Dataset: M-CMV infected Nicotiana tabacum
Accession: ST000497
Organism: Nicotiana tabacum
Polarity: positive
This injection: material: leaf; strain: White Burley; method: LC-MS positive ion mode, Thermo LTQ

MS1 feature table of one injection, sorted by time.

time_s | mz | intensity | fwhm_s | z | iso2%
337 | 863.8 | 3.9e4 | 3 | 1 | -
337 | 496.6 | 3.8e4 | 3 | 1 | -
337 | 831.8 | 3.1e4 | 2 | 1 | -
337 | 865.8 | 3.0e4 | 5 | - | -
337 | 880.9 | 2.9e4 | 7 | - | -
337 | 518.5 | 2.4e4 | 2 | - | -
337 | 424.5 | 2.0e4 | 2 | - | -
337 | 313.3 | 1.8e4 | 4 | - | -
337 | 838.6 | 1.8e4 | 8 | - | -
337 | 851.1 | 1.7e4 | 2 | - | -
337 | 468.4 | 1.5e4 | 2 | - | -
337 | 797.7 | 1.5e4 | 10 | - | -
337 | 921.8 | 1.2e4 | 16 | - | -
337 | 986.1 | 1.1e4 | 10 | - | -
337 | 193.2 | 1.0e4 | 3 | - | -
337 | 563.7 | 8.8e3 | 7 | - | -
338 | 292.3 | 4.0e4 | 3 | 1 | -
338 | 798.5 | 3.3e4 | 9 | - | -
338 | 868.0 | 2.1e4 | 5 | 1 | -
338 | 297.4 | 2.0e4 | 2 | - | -
338 | 372.3 | 1.9e4 | 5 | - | -
338 | 429.5 | 1.8e4 | 2 | - | -
338 | 918.3 | 1.8e4 | 3 | - | -
338 | 937.1 | 1.3e4 | 4 | - | -
338 | 997.4 | 1.1e4 | 4 | - | -
338 | 854.3 | 9.7e3 | 5 | - | -
338 | 370.6 | 9.2e3 | 4 | - | -
338 | 820.9 | 4.0e4 | 6 | - | -
338 | 336.4 | 2.4e4 | 3 | - | -
338 | 991.7 | 1.7e4 | 4 | 1 | -
338 | 377.5 | 1.6e4 | 4 | - | -
338 | 883.2 | 1.2e4 | 3 | - | -
339 | 330.3 | 2.3e4 | 5 | - | -
339 | 925.8 | 1.4e4 | 16 | - | -
339 | 845.5 | 1.3e4 | 4 | - | -
339 | 841.8 | 1.1e4 | 16 | - | -
339 | 335.4 | 1.1e4 | 8 | - | -
339 | 935.8 | 1.0e4 | 7 | - | -
339 | 987.5 | 9.4e3 | 5 | - | -
339 | 866.9 | 2.7e4 | 7 | - | -
339 | 351.4 | 2.3e4 | 4 | - | -
339 | 355.5 | 2.3e4 | 4 | - | -
339 | 394.5 | 2.0e4 | 2 | - | -
339 | 95.3 | 1.9e4 | 7 | - | -
339 | 929.0 | 1.5e4 | 8 | - | -
339 | 399.6 | 1.5e4 | 3 | - | -
339 | 373.4 | 1.3e4 | 4 | - | -
339 | 989.6 | 1.1e4 | 3 | - | -
339 | 371.4 | 1.1e4 | 2 | - | -
339 | 980.7 | 1.1e4 | 8 | - | -
339 | 725.9 | 9.1e3 | 5 | - | -
340 | 443.8 | 5.0e4 | 3 | - | -
340 | 427.4 | 4.7e4 | 2 | 1 | -
340 | 346.2 | 3.8e4 | 4 | - | -
340 | 743.8 | 2.7e4 | 3 | 1 | -
340 | 350.3 | 2.7e4 | 4 | - | -
340 | 878.9 | 2.3e4 | 13 | - | -
340 | 726.7 | 2.3e4 | 3 | - | -
340 | 775.9 | 1.6e4 | 4 | 1 | -
340 | 782.3 | 1.5e4 | 5 | - | -
340 | 794.9 | 1.4e4 | 3 | - | -
340 | 945.8 | 1.2e4 | 3 | - | -
340 | 960.8 | 1.1e4 | 8 | - | -
340 | 862.8 | 1.8e4 | 12 | - | -
340 | 942.6 | 1.3e4 | 8 | - | -
340 | 981.2 | 1.0e4 | 7 | - | -
340 | 880.0 | 3.4e4 | 8 | - | -
340 | 339.3 | 1.5e4 | 3 | - | -
340 | 765.7 | 1.3e4 | 6 | - | -
340 | 973.7 | 8.9e3 | 4 | - | -
341 | 722.8 | 2.9e4 | 11 | - | -
341 | 622.5 | 2.1e4 | 6 | - | -
341 | 904.8 | 2.0e4 | 10 | - | -
341 | 816.1 | 1.8e4 | 2 | - | -
341 | 812.1 | 1.2e4 | 9 | - | -
341 | 650.5 | 1.1e4 | 4 | - | -
341 | 712.3 | 1.3e4 | 3 | - | -
341 | 978.7 | 1.3e4 | 4 | - | -
341 | 627.7 | 1.3e4 | 6 | - | -
341 | 780.7 | 1.1e4 | 4 | - | -
341 | 368.9 | 9.7e3 | 3 | - | -
342 | 981.9 | 3.7e4 | 6 | 1 | -
342 | 676.9 | 3.6e4 | 5 | - | -
342 | 160.4 | 1.8e4 | 4 | - | -
342 | 863.6 | 1.8e4 | 6 | - | -
342 | 985.0 | 1.1e4 | 4 | - | -
342 | 785.8 | 5.3e4 | 3 | 1 | -
342 | 271.3 | 4.5e4 | 6 | - | -
342 | 300.5 | 2.8e4 | 4 | - | -
342 | 880.4 | 2.7e4 | 2 | - | -
342 | 200.4 | 2.1e4 | 4 | - | -
342 | 890.7 | 1.6e4 | 11 | - | -
342 | 769.0 | 9.0e3 | 3 | - | -
342 | 158.3 | 8.8e3 | 5 | - | -
342 | 728.7 | 8.7e3 | 4 | - | -
343 | 322.5 | 1.6e4 | 3 | - | -
343 | 927.9 | 1.5e4 | 7 | - | -
343 | 857.9 | 1.3e4 | 4 | - | -
343 | 991.0 | 1.2e4 | 7 | - | -
343 | 669.8 | 1.2e4 | 4 | - | -
